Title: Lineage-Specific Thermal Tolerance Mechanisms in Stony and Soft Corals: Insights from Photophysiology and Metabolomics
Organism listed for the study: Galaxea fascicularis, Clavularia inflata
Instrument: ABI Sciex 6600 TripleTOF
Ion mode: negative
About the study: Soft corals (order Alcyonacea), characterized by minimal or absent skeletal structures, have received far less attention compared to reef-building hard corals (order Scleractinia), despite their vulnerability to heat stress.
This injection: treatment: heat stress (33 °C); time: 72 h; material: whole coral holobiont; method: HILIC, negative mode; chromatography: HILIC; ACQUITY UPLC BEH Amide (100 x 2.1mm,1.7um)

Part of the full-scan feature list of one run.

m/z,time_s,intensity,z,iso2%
547.251,259,1.9e3,-,-
573.320,259,1.9e3,-,-
417.229,259,1.9e3,-,-
164.071,260,2.5e4,1,-
227.139,260,5.2e3,-,-
399.222,260,4.9e3,-,-
147.043,260,2.8e3,-,-
283.162,261,6.0e3,-,-
295.149,261,3.7e3,-,-
247.165,261,2.4e4,-,-
763.468,261,1.7e4,1,6
410.247,261,1.0e4,1,-
529.305,261,8.6e3,-,-
802.393,261,3.8e3,-,-
903.493,261,3.6e3,1,-
786.414,261,3.0e3,1,-
685.314,261,2.4e3,1,-
1137.649,261,2.3e3,-,-
1036.546,261,2.2e3,-,-
843.484,261,1.8e3,-,-
1112.716,262,2.2e4,1,40
919.468,262,4.9e3,1,-
1020.572,262,2.5e3,1,45
129.680,262,2.5e3,-,-
518.258,262,1.6e4,1,5
102.056,262,8.3e3,1,-
597.319,263,4.8e3,-,-
248.168,263,3.2e3,-,-
178.071,264,8.1e3,-,-
116.071,264,3.5e3,-,-
60.017,264,3.3e3,-,-
669.333,264,2.5e3,-,-
568.235,264,2.1e3,1,-
318.103,264,4.6e3,-,-
334.080,264,2.9e3,-,-
552.258,264,2.6e3,1,18
351.175,265,3.4e4,1,-
220.081,265,1.2e4,1,-
387.222,265,5.2e3,1,-
319.111,265,4.6e3,1,-
715.394,265,3.7e3,1,-
119.034,265,3.6e3,-,-
428.248,265,3.1e3,-,-
305.017,267,6.4e3,1,-
283.262,267,2.3e3,-,-
272.098,267,1.8e4,1,16
288.075,267,1.7e4,1,-
310.175,267,1.1e4,1,-
159.014,267,9.0e3,-,-
220.995,267,8.4e3,-,-
231.097,267,8.0e3,1,-
173.012,267,7.8e3,1,-
226.082,267,7.5e3,-,-
161.044,267,7.2e3,-,-
146.045,267,6.6e3,-,-
157.035,267,5.0e3,-,-
177.040,267,4.2e3,1,-
514.248,267,3.4e3,-,-
187.072,267,2.7e3,-,-
515.278,267,2.7e3,-,-
385.158,267,2.4e3,1,-
378.992,267,2.3e3,-,-
324.191,267,2.2e3,1,-
298.175,267,1.9e3,-,-
373.207,267,1.9e3,-,-
389.180,267,1.7e3,-,-
374.990,268,2.9e4,1,5
430.085,268,5.7e3,1,18
222.097,268,5.5e3,1,-
318.999,268,3.4e3,-,-
446.062,268,3.4e3,1,-
212.083,268,2.5e3,-,-
147.030,268,2.5e3,-,-
246.043,268,2.1e3,-,-
398.128,268,1.9e3,-,-
168.066,268,1.8e3,-,-
626.346,268,1.8e3,-,-
467.130,268,1.8e3,-,-
142.050,268,1.7e3,-,-
343.035,269,2.3e4,1,39
256.058,269,6.1e3,-,-
501.023,269,3.9e3,1,43
246.064,269,3.4e3,-,-
258.057,269,3.3e3,-,-
299.004,269,3.0e3,1,-
318.004,269,2.5e3,-,-
459.012,269,2.3e3,1,52
414.107,269,1.9e3,1,-
532.977,269,1.9e3,-,-
218.005,269,2.0e4,-,-
301.025,269,1.2e4,-,-
236.991,269,8.5e3,-,-
283.077,269,6.3e3,-,-
416.110,269,5.5e3,1,-
517.000,269,5.3e3,1,17
413.202,269,2.0e3,-,-
441.015,269,2.0e3,1,-
459.190,271,2.9e3,-,-
156.981,271,2.3e3,-,-
276.017,271,5.2e3,1,-
814.291,271,1.8e3,1,-
182.031,272,9.6e3,1,-
219.004,272,7.7e3,-,-
139.025,272,6.5e3,1,-
158.118,272,6.5e3,1,-
365.120,272,5.9e3,1,20
172.133,272,4.1e3,-,-
711.322,272,3.5e3,1,-
814.304,272,2.2e3,1,-
315.038,272,2.1e3,-,-
187.108,272,1.2e4,1,62
402.092,272,6.5e3,1,-
309.111,272,6.2e3,-,-
381.096,272,3.8e3,-,-
265.118,272,2.8e3,-,-
555.311,272,2.0e3,1,-
231.017,272,1.9e3,-,-
686.954,273,4.5e3,2,-
302.026,273,4.2e3,-,-
405.175,273,3.0e3,1,-
61.989,274,2.8e4,-,-
303.023,274,3.9e3,1,-
174.992,274,2.1e4,-,-
815.423,274,8.1e3,1,15
875.445,274,7.6e3,1,-
449.250,274,2.2e3,-,-
474.989,274,2.1e3,-,-
317.002,275,1.2e4,-,-
332.980,275,7.2e3,-,-
283.076,275,3.4e3,-,-
290.970,275,2.5e3,-,-
274.992,276,4.0e3,-,-
691.328,276,3.7e3,1,-
268.996,276,2.8e3,-,-
261.014,276,1.9e3,-,-
158.040,276,1.8e3,-,-
259.012,278,2.2e4,1,-
148.043,279,5.0e3,-,-
132.981,279,2.5e3,-,-
787.392,280,8.7e3,1,8
290.054,280,3.3e3,-,-
306.031,280,2.7e3,1,-
237.993,280,2.3e3,-,-
287.171,280,2.3e3,-,-
847.413,281,5.9e3,1,-
236.008,281,3.9e3,-,-
238.991,281,2.6e3,-,-
317.049,281,2.1e3,-,-
93.045,281,4.5e3,-,-
956.501,281,4.3e3,1,-
251.985,281,3.1e3,-,-
331.021,281,2.8e3,-,-
181.024,281,2.7e3,-,-
79.957,281,2.5e3,-,-
309.041,281,2.4e3,-,-
175.998,281,2.1e3,-,-
312.006,281,1.9e3,-,-
529.297,281,1.8e3,-,-
185.021,282,4.8e3,-,-
342.066,282,2.9e3,-,-
399.223,282,2.8e3,-,-
250.038,282,2.3e3,1,-
260.022,283,6.2e3,1,-
124.007,283,1.2e4,-,-
232.118,283,2.9e3,-,-
366.107,284,2.5e4,-,-
268.996,284,2.3e4,1,5
283.028,284,9.4e3,1,14
381.083,284,3.5e3,-,-
471.075,284,1.9e3,-,-
189.039,284,1.8e3,-,-
128.035,285,2.5e4,1,-
586.316,285,5.9e3,-,-
242.050,285,5.7e3,-,-
308.097,285,5.4e3,-,-
193.034,286,5.5e3,1,-
363.072,286,3.9e3,-,-
663.274,286,1.2e4,1,9
1185.657,286,7.5e3,1,31
158.044,286,5.1e3,-,-
175.023,287,4.9e3,-,-
177.039,287,3.2e3,-,-
531.240,287,1.9e3,-,-
218.102,288,7.0e3,1,-
285.041,288,2.5e3,-,-
427.121,288,2.1e3,-,-
365.087,288,1.9e3,-,-
302.071,288,1.9e3,-,-
387.130,288,1.7e3,-,-
295.059,289,1.5e4,1,-
335.061,289,4.4e3,1,-
369.117,290,1.8e4,1,6
181.070,290,8.5e3,1,-
210.088,290,1.4e4,1,-
161.045,291,3.7e3,-,-
239.075,291,2.6e3,-,-
416.212,291,2.0e3,-,-
670.421,291,1.8e3,1,-
179.055,292,2.8e4,-,-
441.139,292,1.8e4,1,-
